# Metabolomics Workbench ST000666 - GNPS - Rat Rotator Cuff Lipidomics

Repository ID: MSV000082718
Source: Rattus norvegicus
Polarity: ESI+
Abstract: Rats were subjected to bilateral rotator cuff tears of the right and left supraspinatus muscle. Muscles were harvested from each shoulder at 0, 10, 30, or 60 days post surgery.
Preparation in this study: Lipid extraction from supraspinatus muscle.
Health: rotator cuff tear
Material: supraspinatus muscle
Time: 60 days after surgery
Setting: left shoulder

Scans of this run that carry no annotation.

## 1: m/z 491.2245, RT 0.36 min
```text
[491.2236, 40]
[433.1863, 3]
[374.9447, 7]
[360.1586, 23]
[332.1702, 4]
[263.1470, 100]
[263.1137, 11]
[224.1053, 4]
[169.9863, 6]
[132.0768, 66]
```

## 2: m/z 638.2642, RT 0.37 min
```text
[560.2504, 55]
[560.1168, 33]
[500.1980, 64]
[491.2253, 81]
[485.1955, 37]
[360.1601, 34]
[348.0816, 29]
[316.9801, 45]
[263.1468, 100]
[201.9338, 70]
```

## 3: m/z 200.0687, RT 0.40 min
```text
[200.0683, 100]
[170.0325, 66]
[169.9868, 4]
[165.0905, 2]
[159.0315, 2]
[152.0219, 13]
[140.9950, 11]
[139.9999, 2]
[98.9759, 4]
[71.9539, 1]
```

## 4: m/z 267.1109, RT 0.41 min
```text
[267.1105, 100]
[208.0364, 1]
[200.0683, 17]
[193.0235, 1]
[170.0323, 2]
[168.9485, 14]
[166.9506, 8]
[114.8937, 1]
```

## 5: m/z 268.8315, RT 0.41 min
```text
[268.8303, 9]
[267.1103, 100]
[267.0642, 2]
[200.0698, 3]
[186.9945, 11]
[168.9478, 5]
[166.9496, 3]
[137.0456, 65]
[112.8959, 41]
[104.9936, 4]
```

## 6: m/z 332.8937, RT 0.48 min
```text
[332.8952, 14]
[317.0444, 3]
[316.9210, 4]
[272.9466, 2]
[234.9179, 100]
[218.9444, 11]
[176.8759, 2]
[136.9407, 86]
```

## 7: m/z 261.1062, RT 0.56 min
```text
[261.1084, 70]
[228.1952, 100]
[214.1815, 5]
[211.1713, 38]
[193.1588, 40]
[177.0712, 5]
[175.1469, 58]
[154.1247, 9]
[147.1223, 5]
[98.9767, 12]
```

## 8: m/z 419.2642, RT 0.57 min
```text
[419.2663, 10]
[409.2197, 3]
[409.1615, 100]
[409.0096, 2]
[408.9884, 2]
[408.9518, 2]
[404.2090, 6]
[387.1815, 42]
[281.1019, 2]
[267.1230, 6]
```

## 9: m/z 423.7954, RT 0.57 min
```text
[419.2699, 14]
[419.2367, 8]
[419.1846, 4]
[409.1623, 100]
[409.1213, 3]
[404.2718, 4]
[404.1945, 4]
[387.1799, 38]
[369.1696, 6]
[267.1197, 8]
```

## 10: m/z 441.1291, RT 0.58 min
```text
[441.1301, 43]
[432.2375, 84]
[432.1457, 6]
[419.2735, 9]
[415.2107, 100]
[409.1617, 54]
[408.9965, 6]
[387.1795, 66]
[281.1356, 7]
[267.1227, 13]
```

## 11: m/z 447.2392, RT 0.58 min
```text
[447.2417, 100]
[441.3519, 17]
[441.1971, 28]
[441.1327, 80]
[432.2408, 88]
[419.2697, 19]
[415.2088, 86]
[409.1645, 64]
[387.1796, 84]
[59.0638, 89]
```

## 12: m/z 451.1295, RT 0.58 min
```text
[447.3064, 28]
[447.2361, 100]
[441.1411, 94]
[432.2450, 17]
[432.2292, 37]
[419.1747, 19]
[415.2117, 58]
[409.1580, 45]
[405.0079, 14]
[387.1778, 56]
```

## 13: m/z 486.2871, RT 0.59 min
```text
[451.1790, 36]
[451.1261, 98]
[447.2393, 100]
[447.2187, 22]
[441.1329, 33]
[432.2383, 33]
[415.2112, 53]
[409.1622, 64]
[387.1923, 17]
[100.1121, 16]
```

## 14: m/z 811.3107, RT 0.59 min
```text
[811.3030, 8]
[507.2052, 67]
[490.1792, 9]
[425.1358, 100]
[355.1916, 9]
[353.1953, 8]
[338.1658, 16]
[336.1690, 13]
[201.1823, 9]
[184.1552, 13]
```

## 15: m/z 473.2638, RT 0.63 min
```text
[473.2640, 100]
[453.1671, 17]
[59.0641, 24]
```

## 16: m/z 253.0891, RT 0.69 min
```text
[253.0892, 9]
[195.0359, 100]
[170.0489, 3]
[161.0643, 1]
[153.0201, 3]
[152.9890, 3]
[134.9783, 3]
[116.9681, 37]
[88.9363, 2]
[59.0637, 50]
```

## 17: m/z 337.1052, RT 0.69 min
```text
[337.1041, 72]
[315.1846, 10]
[295.0369, 15]
[277.0284, 10]
[253.0889, 13]
[232.9892, 8]
[195.0368, 100]
[149.0601, 33]
[143.1554, 7]
[59.0625, 7]
```

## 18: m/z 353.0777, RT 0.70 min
```text
[353.0783, 100]
[337.1054, 58]
[311.0136, 8]
[295.0355, 12]
[279.0952, 6]
[253.0899, 6]
[250.9920, 7]
[232.9834, 9]
[195.0350, 31]
[59.0634, 6]
```

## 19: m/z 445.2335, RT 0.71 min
```text
[445.2364, 100]
[437.2953, 2]
[437.1938, 91]
[436.9384, 3]
[384.9404, 2]
[353.0797, 11]
[337.1068, 4]
[270.9507, 2]
[195.0355, 1]
[59.0635, 48]
```

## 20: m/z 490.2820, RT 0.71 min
```text
[490.2846, 100]
[446.2234, 3]
[445.3821, 3]
[445.3416, 4]
[445.2884, 4]
[445.2363, 82]
[445.1938, 2]
[437.1943, 34]
[430.1698, 3]
[353.0789, 2]
```

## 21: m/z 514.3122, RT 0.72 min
```text
[514.3120, 14]
[490.2849, 100]
[490.2288, 2]
[490.1675, 2]
[446.2221, 5]
[445.2385, 31]
[437.1959, 12]
[415.2157, 2]
[341.1696, 3]
[100.1136, 2]
```

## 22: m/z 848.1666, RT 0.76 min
```text
[848.1585, 100]
[676.2302, 1]
[672.1401, 12]
[654.1281, 4]
[642.1296, 1]
[616.1746, 80]
[610.1400, 7]
[557.1625, 35]
[537.1117, 1]
[498.1486, 7]
```

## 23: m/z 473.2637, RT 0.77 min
```text
[473.2646, 100]
[288.2893, 99]
[288.2310, 1]
[271.2246, 3]
[253.2147, 1]
[214.2512, 3]
[59.0640, 72]
[58.8880, 2]
```

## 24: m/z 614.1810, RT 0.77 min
```text
[614.1826, 100]
[612.2416, 1]
[555.1689, 9]
[496.1522, 1]
[473.2629, 33]
[472.9750, 1]
[288.2903, 13]
[271.2303, 1]
```

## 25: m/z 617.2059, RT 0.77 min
```text
[615.2344, 8]
[614.1821, 99]
[558.1659, 100]
[557.1614, 9]
[555.1674, 21]
[499.1507, 14]
[473.2656, 16]
```

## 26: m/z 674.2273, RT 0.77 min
```text
[674.2305, 17]
[617.1810, 100]
[616.1772, 70]
[615.2331, 1]
[614.1816, 24]
[558.1674, 31]
[557.1620, 4]
[555.1677, 1]
[499.1520, 5]
[498.1492, 2]
```

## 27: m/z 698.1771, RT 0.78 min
```text
[698.1795, 44]
[674.2297, 11]
[656.1667, 75]
[638.1578, 43]
[617.1801, 33]
[616.1764, 100]
[614.1814, 29]
[594.1691, 13]
[558.1647, 10]
[521.1407, 12]
```

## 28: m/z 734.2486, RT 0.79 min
```text
[734.2523, 6]
[714.1499, 19]
[698.1803, 2]
[674.2279, 19]
[672.1403, 42]
[656.1664, 5]
[654.1356, 2]
[616.1754, 100]
[610.1431, 7]
[557.1644, 2]
```

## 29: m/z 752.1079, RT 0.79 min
```text
[752.1044, 18]
[734.2603, 4]
[734.1431, 2]
[714.1520, 4]
[674.2324, 13]
[672.1376, 10]
[656.1616, 3]
[616.1770, 100]
[610.1451, 2]
[557.1648, 2]
```

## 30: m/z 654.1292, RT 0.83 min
```text
[618.1818, 2]
[610.1399, 3]
[595.1392, 2]
[537.1111, 1]
[370.2955, 100]
[370.2414, 1]
[369.1341, 2]
[352.2903, 1]
[311.2219, 6]
[195.0344, 1]
```

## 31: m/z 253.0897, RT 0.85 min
```text
[253.0874, 5]
[195.0355, 100]
[170.0487, 1]
[153.0208, 1]
[152.9886, 2]
[134.9785, 3]
[116.9680, 36]
[88.9375, 2]
[59.0634, 48]
```

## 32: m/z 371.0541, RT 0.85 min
```text
[371.0546, 32]
[311.0011, 8]
[297.2159, 9]
[290.2686, 81]
[279.2281, 20]
[253.0899, 10]
[242.2540, 22]
[195.0356, 100]
[183.1396, 12]
[116.9674, 8]
```

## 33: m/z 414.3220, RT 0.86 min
```text
[414.3205, 100]
[371.2971, 17]
[371.0556, 14]
[297.2067, 3]
[290.2674, 20]
[253.0884, 4]
[242.2464, 6]
[211.2030, 5]
[195.0364, 22]
[85.0303, 4]
```

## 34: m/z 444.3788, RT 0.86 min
```text
[444.3822, 21]
[428.0375, 7]
[414.3470, 23]
[414.3253, 100]
[414.3055, 30]
[371.2968, 8]
[371.0495, 8]
[290.2702, 7]
[195.0372, 17]
[59.0632, 17]
```

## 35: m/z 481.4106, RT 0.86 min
```text
[481.4103, 32]
[444.3782, 14]
[423.3590, 8]
[414.3205, 100]
[405.0062, 12]
[371.0658, 7]
[290.2737, 7]
[242.2474, 5]
[195.0343, 7]
[59.0631, 18]
```

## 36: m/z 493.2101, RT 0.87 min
```text
[493.2085, 67]
[481.4090, 67]
[451.1646, 50]
[428.3802, 20]
[428.1790, 10]
[423.3559, 24]
[414.3232, 100]
[395.1005, 43]
[377.0897, 12]
[331.1253, 19]
```

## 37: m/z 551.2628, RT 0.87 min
```text
[551.2661, 100]
[493.3184, 7]
[481.4079, 16]
[451.1647, 19]
[432.9662, 9]
[414.3221, 31]
[387.1898, 7]
[377.0964, 7]
[331.1305, 14]
[59.0632, 21]
```

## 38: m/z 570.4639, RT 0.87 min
```text
[551.3841, 4]
[551.3660, 5]
[551.2634, 100]
[493.2161, 13]
[481.4087, 12]
[451.1595, 20]
[414.3224, 18]
[387.2040, 5]
[385.2712, 15]
[331.1324, 5]
```

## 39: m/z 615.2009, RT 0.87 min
```text
[570.4542, 18]
[570.2730, 11]
[556.1707, 42]
[551.2680, 100]
[493.2643, 10]
[493.2150, 11]
[481.4136, 17]
[451.1646, 29]
[414.3218, 19]
[385.2764, 23]
```

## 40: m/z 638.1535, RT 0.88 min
```text
[615.1845, 100]
[614.1777, 3]
[570.4577, 7]
[570.2946, 3]
[556.1717, 14]
[555.1653, 3]
[551.2680, 18]
[497.1491, 3]
[493.1913, 4]
[385.2632, 3]
```

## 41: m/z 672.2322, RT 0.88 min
```text
[672.2294, 5]
[656.1823, 7]
[654.1311, 7]
[615.1859, 100]
[614.1811, 26]
[610.1329, 7]
[556.1795, 13]
[551.2903, 4]
[551.2648, 8]
[497.1481, 4]
```

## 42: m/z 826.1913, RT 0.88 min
```text
[672.2353, 14]
[672.1409, 44]
[656.1622, 11]
[638.3793, 8]
[632.1714, 33]
[615.1830, 100]
[614.1766, 64]
[556.1700, 22]
[551.2662, 12]
[497.1575, 5]
```

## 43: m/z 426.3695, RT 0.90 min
```text
[426.3695, 33]
[409.3096, 2]
[408.2014, 2]
[396.3105, 100]
[396.2332, 4]
[395.0602, 2]
[379.2071, 2]
[350.3060, 2]
[149.0214, 2]
[59.0634, 21]
```

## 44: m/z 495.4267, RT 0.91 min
```text
[495.4275, 100]
[437.3731, 29]
[426.3695, 12]
[426.2955, 3]
[420.3505, 1]
[402.3401, 2]
[396.3098, 9]
[393.0081, 2]
[385.3106, 2]
[59.0633, 16]
```

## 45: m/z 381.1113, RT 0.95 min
```text
[381.1101, 96]
[299.1624, 4]
[294.2064, 37]
[277.1791, 15]
[221.1167, 100]
[203.1058, 30]
[179.1065, 15]
[175.1112, 8]
[165.0541, 13]
[161.0958, 33]
```

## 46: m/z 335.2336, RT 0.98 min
```text
[335.2336, 39]
[312.0244, 4]
[293.0684, 6]
[275.0577, 6]
[256.9660, 5]
[252.9173, 7]
[232.9866, 5]
[163.0750, 31]
[148.8883, 6]
[59.0634, 100]
```

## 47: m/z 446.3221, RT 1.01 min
```text
[446.3262, 100]
[428.3040, 2]
[360.2849, 2]
[360.2121, 2]
[360.1794, 9]
[343.1553, 30]
[258.9999, 1]
[163.0746, 55]
[159.1145, 1]
[59.0632, 3]
```

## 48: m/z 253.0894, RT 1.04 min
```text
[253.0896, 8]
[195.0361, 100]
[152.9889, 2]
[134.9784, 2]
[116.9683, 30]
[88.9377, 1]
[59.0636, 35]
```

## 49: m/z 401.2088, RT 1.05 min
```text
[401.2040, 38]
[365.3264, 1]
[340.9610, 1]
[296.9547, 2]
[289.0674, 1]
[256.9701, 1]
[253.0871, 9]
[195.0356, 100]
[162.0529, 1]
[59.0628, 64]
```

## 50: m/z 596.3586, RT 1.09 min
```text
[596.3531, 100]
[518.3256, 48]
[505.3271, 3]
[505.2058, 6]
[500.3189, 3]
[468.3093, 16]
[422.3263, 7]
[372.3119, 5]
[336.1710, 3]
[184.0730, 53]
```

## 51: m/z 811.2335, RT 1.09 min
```text
[617.1799, 100]
[616.1771, 21]
[596.3539, 11]
[558.1636, 2]
[518.3255, 2]
[184.0728, 3]
```

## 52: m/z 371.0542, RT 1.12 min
```text
[371.0529, 100]
[353.0456, 11]
[335.2917, 9]
[329.0070, 26]
[318.3009, 71]
[268.9481, 12]
[256.2634, 25]
[195.0356, 95]
[184.8543, 8]
[59.0635, 22]
```

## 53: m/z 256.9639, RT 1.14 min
```text
[256.9653, 100]
[214.9619, 45]
[211.2107, 10]
[211.1257, 8]
[196.9491, 15]
[173.1266, 35]
[172.9386, 7]
[169.1054, 11]
[116.9856, 8]
[98.9746, 20]
```

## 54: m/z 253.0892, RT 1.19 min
```text
[253.0901, 7]
[195.0360, 100]
[152.9889, 2]
[134.9795, 2]
[116.9682, 30]
[88.9380, 1]
[59.0635, 39]
```

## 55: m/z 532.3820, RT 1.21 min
```text
[532.3772, 12]
[515.3621, 9]
[488.3622, 24]
[471.3321, 13]
[389.0616, 8]
[371.0569, 43]
[359.2122, 9]
[301.1412, 8]
[277.0154, 8]
[195.0353, 100]
```

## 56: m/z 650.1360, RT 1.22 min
```text
[650.1359, 23]
[610.3734, 43]
[610.2272, 4]
[590.1465, 2]
[577.4154, 3]
[577.3432, 4]
[577.3087, 3]
[544.3394, 100]
[526.3405, 8]
[184.0731, 33]
```

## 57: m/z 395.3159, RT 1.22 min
```text
[395.3154, 100]
[378.2628, 9]
[366.3057, 55]
[349.2981, 11]
[349.2703, 26]
[348.2861, 21]
[331.2607, 17]
[324.9868, 8]
[308.1589, 12]
[201.0459, 10]
```

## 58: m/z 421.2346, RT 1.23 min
```text
[421.2403, 21]
[399.3298, 100]
[399.2664, 6]
[399.2513, 19]
[395.3125, 45]
[349.2751, 8]
[299.1623, 14]
[274.9709, 6]
[201.0406, 5]
[199.0740, 9]
```

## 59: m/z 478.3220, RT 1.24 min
```text
[478.3202, 100]
[457.3816, 1]
[457.3062, 2]
[449.2914, 1]
[448.3419, 78]
[448.2806, 2]
[434.2610, 3]
[424.3433, 19]
[337.2721, 12]
[314.9853, 1]
```

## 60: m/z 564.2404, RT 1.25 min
```text
[564.2452, 16]
[528.2988, 14]
[520.3395, 100]
[503.1914, 21]
[502.3301, 5]
[478.3298, 3]
[448.3405, 4]
[387.2809, 19]
[385.2741, 3]
[184.0736, 30]
```

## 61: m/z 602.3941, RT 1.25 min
```text
[564.2537, 14]
[564.2275, 8]
[544.3388, 40]
[528.2988, 8]
[520.3384, 100]
[503.1866, 43]
[502.3393, 7]
[387.2794, 17]
[367.1898, 8]
[184.0722, 35]
```

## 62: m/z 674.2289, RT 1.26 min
```text
[674.2270, 28]
[638.4047, 15]
[616.1786, 100]
[614.1832, 17]
[602.3394, 5]
[557.1622, 5]
[544.3386, 14]
[520.3414, 15]
[503.1870, 8]
[184.0738, 9]
```

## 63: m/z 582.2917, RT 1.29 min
```text
[582.2943, 59]
[558.2947, 100]
[548.2759, 52]
[542.3215, 75]
[523.2260, 31]
[505.2356, 23]
[502.2917, 60]
[499.2257, 25]
[483.2483, 40]
[361.2727, 63]
```

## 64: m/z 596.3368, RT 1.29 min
```text
[596.3340, 100]
[582.2962, 27]
[558.2969, 23]
[548.2798, 8]
[542.3222, 14]
[523.2233, 10]
[502.2921, 10]
[499.2204, 6]
[361.2767, 11]
[184.0735, 76]
```

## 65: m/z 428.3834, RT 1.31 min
```text
[428.3853, 23]
[426.3503, 100]
[426.3063, 9]
[426.2287, 2]
[387.0099, 2]
[366.1696, 1]
[272.9691, 3]
[232.2580, 1]
[59.0642, 38]
```

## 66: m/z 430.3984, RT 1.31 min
```text
[430.4008, 25]
[428.3820, 41]
[428.3260, 5]
[428.3064, 5]
[428.2521, 5]
[426.3495, 100]
[426.3000, 3]
[195.0356, 2]
[184.0732, 3]
[59.0643, 36]
```

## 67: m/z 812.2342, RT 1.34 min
```text
[810.5640, 3]
[810.2072, 52]
[618.1823, 35]
[618.0077, 3]
[617.1793, 14]
[616.1776, 100]
[557.1627, 7]
[498.1534, 1]
```

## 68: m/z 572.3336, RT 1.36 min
```text
[572.3337, 87]
[570.5265, 1]
[544.3395, 100]
[526.3264, 6]
[482.3234, 4]
[185.0755, 1]
[184.0731, 78]
```

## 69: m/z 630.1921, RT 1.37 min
```text
[630.1927, 100]
[572.4056, 2]
[572.3345, 98]
[571.1783, 6]
[557.1595, 7]
[544.3954, 1]
[544.3394, 33]
[526.3290, 3]
[498.1458, 2]
[184.0734, 36]
```

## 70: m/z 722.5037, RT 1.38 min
```text
[722.5062, 100]
[705.4749, 12]
[678.4819, 100]
[678.3843, 6]
[661.4485, 17]
[630.1940, 57]
[618.1828, 73]
[617.1826, 13]
[572.3364, 17]
[184.0722, 15]
```

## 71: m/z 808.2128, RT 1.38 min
```text
[808.2092, 100]
[722.5048, 49]
[722.4268, 21]
[705.4824, 4]
[678.4788, 21]
[630.1906, 11]
[618.1815, 14]
[616.1783, 5]
[614.1804, 96]
[572.3338, 4]
```

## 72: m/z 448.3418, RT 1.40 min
```text
[448.3422, 100]
[389.2655, 1]
[389.0637, 4]
[371.0546, 15]
[329.0117, 2]
[310.9980, 1]
[195.0360, 42]
[144.1031, 1]
[93.0706, 1]
[85.0302, 2]
```

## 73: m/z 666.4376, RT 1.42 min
```text
[666.4311, 100]
[634.4495, 82]
[634.3754, 7]
[634.1761, 8]
[617.4245, 15]
[617.1817, 6]
[520.3403, 44]
[502.3289, 5]
[291.2336, 5]
[184.0731, 39]
```

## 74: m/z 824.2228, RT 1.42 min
```text
[824.2211, 97]
[666.4325, 28]
[634.4518, 12]
[630.1915, 100]
[617.4243, 1]
[617.1765, 1]
[571.1758, 2]
[557.1597, 2]
[520.3419, 5]
[184.0731, 4]
```

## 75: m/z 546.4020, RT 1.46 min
```text
[546.3981, 100]
[529.3726, 35]
[403.2330, 9]
[372.3456, 5]
[354.3356, 5]
[335.2578, 3]
[291.2315, 6]
[247.2048, 4]
[184.0733, 36]
[177.1115, 3]
```

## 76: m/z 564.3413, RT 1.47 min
```text
[547.2696, 4]
[546.3974, 100]
[546.3550, 61]
[529.3726, 42]
[403.2323, 11]
[390.2770, 6]
[291.2320, 7]
[247.2052, 5]
[195.0362, 6]
[184.0726, 20]
```

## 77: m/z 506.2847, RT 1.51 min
```text
[506.2882, 22]
[496.3397, 100]
[489.2274, 9]
[478.3303, 5]
[369.1695, 2]
[365.2689, 45]
[313.2715, 2]
[249.1124, 2]
[184.1564, 1]
[184.0735, 41]
```

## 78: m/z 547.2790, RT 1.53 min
```text
[547.2756, 20]
[530.3775, 14]
[518.3223, 100]
[502.3727, 37]
[485.3460, 25]
[459.2500, 33]
[450.3535, 8]
[400.3434, 11]
[313.2727, 13]
[184.0736, 29]
```

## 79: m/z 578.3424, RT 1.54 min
```text
[578.3420, 77]
[547.3958, 53]
[547.3600, 100]
[547.2801, 33]
[530.3819, 27]
[518.3199, 76]
[502.3756, 31]
[485.3516, 19]
[459.2518, 32]
[184.0725, 43]
```

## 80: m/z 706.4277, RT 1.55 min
```text
[706.4321, 31]
[688.4178, 4]
[650.4029, 100]
[650.1364, 10]
[632.4005, 2]
[578.3509, 2]
[530.3701, 2]
[518.3137, 3]
[496.3362, 3]
[184.0732, 28]
```

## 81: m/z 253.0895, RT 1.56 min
```text
[253.0901, 7]
[217.0175, 2]
[195.0360, 100]
[152.9888, 2]
[134.9777, 2]
[116.9683, 37]
[88.9376, 2]
[59.0634, 42]
```

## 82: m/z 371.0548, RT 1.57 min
```text
[371.0518, 51]
[336.3115, 11]
[329.0038, 16]
[319.2836, 43]
[310.9938, 9]
[268.9461, 5]
[253.0925, 7]
[195.0358, 100]
[151.0959, 8]
[116.9666, 7]
```

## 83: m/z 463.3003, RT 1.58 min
```text
[463.2975, 61]
[458.3461, 72]
[458.3177, 16]
[454.2902, 21]
[441.3191, 100]
[371.0564, 14]
[363.3090, 53]
[315.1791, 65]
[313.2750, 96]
[247.2090, 15]
```

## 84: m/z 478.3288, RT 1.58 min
```text
[478.3246, 100]
[463.3000, 100]
[458.3520, 26]
[454.2945, 10]
[441.3208, 77]
[419.2449, 16]
[363.3101, 59]
[315.1800, 45]
[313.2740, 66]
[291.2264, 14]
```

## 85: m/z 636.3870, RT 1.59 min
```text
[636.3840, 92]
[556.3035, 40]
[534.2941, 100]
[498.3469, 41]
[478.3195, 12]
[478.2648, 8]
[475.2259, 16]
[441.9878, 11]
[415.2854, 84]
[184.0729, 36]
```

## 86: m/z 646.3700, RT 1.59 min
```text
[636.3865, 100]
[636.1863, 13]
[617.9996, 18]
[556.3026, 36]
[534.2936, 78]
[498.3453, 27]
[478.3236, 17]
[475.2238, 12]
[415.2841, 51]
[184.0727, 47]
```

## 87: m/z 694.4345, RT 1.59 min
```text
[646.4073, 26]
[646.3616, 21]
[636.3839, 100]
[618.0078, 28]
[556.3120, 25]
[534.2941, 63]
[498.3387, 20]
[475.2179, 18]
[415.2798, 50]
[184.0725, 56]
```

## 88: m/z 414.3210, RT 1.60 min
```text
[414.3215, 15]
[402.3474, 100]
[397.2927, 29]
[354.1549, 2]
[343.2808, 5]
[275.0182, 4]
[271.1521, 27]
[209.1145, 3]
[165.0908, 6]
[133.0829, 2]
```

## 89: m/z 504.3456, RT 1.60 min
```text
[504.3505, 33]
[414.3299, 19]
[402.3796, 8]
[402.3485, 100]
[397.2940, 48]
[363.2877, 12]
[343.2766, 6]
[271.1530, 48]
[209.1178, 6]
[165.0892, 8]
```

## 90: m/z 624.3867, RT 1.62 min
```text
[624.3861, 54]
[594.3771, 40]
[594.3065, 100]
[534.2849, 12]
[496.3387, 77]
[478.3247, 6]
[478.2583, 11]
[475.2133, 5]
[449.1960, 6]
[184.0732, 33]
```

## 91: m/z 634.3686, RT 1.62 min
```text
[634.3726, 98]
[624.3865, 100]
[624.3007, 7]
[617.1823, 12]
[594.3750, 24]
[594.3101, 69]
[534.2834, 13]
[496.3377, 43]
[478.2599, 7]
[184.0731, 58]
```

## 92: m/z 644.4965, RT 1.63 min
```text
[644.4952, 70]
[634.3714, 100]
[634.2585, 13]
[634.1774, 24]
[624.3851, 38]
[617.1762, 13]
[594.3698, 13]
[594.3065, 28]
[496.3399, 21]
[184.0726, 32]
```

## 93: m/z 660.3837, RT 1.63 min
```text
[660.3851, 100]
[644.4922, 52]
[644.3945, 25]
[634.3718, 35]
[634.1747, 12]
[627.4725, 9]
[624.3843, 8]
[594.3682, 8]
[594.3080, 8]
[184.0718, 33]
```

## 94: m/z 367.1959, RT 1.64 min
```text
[367.1953, 100]
[332.3319, 93]
[332.2681, 2]
[332.2385, 3]
[240.2698, 13]
[240.2438, 2]
[191.0391, 2]
[184.0714, 2]
[59.0676, 3]
[56.9680, 2]
```

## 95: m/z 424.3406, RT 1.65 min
```text
[424.3419, 100]
[407.3489, 5]
[367.2549, 3]
[367.2423, 2]
[367.1941, 80]
[365.2733, 6]
[332.3317, 43]
[263.2423, 3]
[240.2701, 6]
[85.0304, 6]
```

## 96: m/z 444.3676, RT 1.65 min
```text
[444.3680, 100]
[424.3430, 71]
[407.3466, 3]
[389.2976, 3]
[367.1956, 33]
[365.2788, 3]
[332.3317, 15]
[240.2674, 2]
[145.0501, 2]
[85.0302, 4]
```

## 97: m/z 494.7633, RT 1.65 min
```text
[444.3684, 100]
[444.3147, 2]
[443.0038, 1]
[424.3392, 41]
[424.2827, 1]
[423.0044, 1]
[407.3416, 4]
[367.1968, 19]
[365.2693, 1]
[332.3320, 9]
```

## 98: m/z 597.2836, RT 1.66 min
```text
[597.2844, 58]
[582.3643, 100]
[582.2643, 12]
[524.3529, 13]
[524.3348, 56]
[496.3373, 94]
[478.3297, 41]
[441.3216, 46]
[313.2745, 15]
[184.0731, 89]
```

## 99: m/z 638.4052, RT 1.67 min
```text
[638.4009, 28]
[616.3544, 2]
[616.2913, 2]
[616.1766, 100]
[582.3701, 2]
[580.3595, 4]
[557.1613, 23]
[518.3190, 2]
[498.1466, 3]
[184.0730, 10]
```

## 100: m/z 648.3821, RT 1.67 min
```text
[648.3858, 47]
[638.4008, 55]
[616.3650, 5]
[616.1750, 100]
[597.2833, 3]
[580.3639, 8]
[557.1653, 22]
[524.3367, 3]
[498.1505, 4]
[184.0734, 31]
```
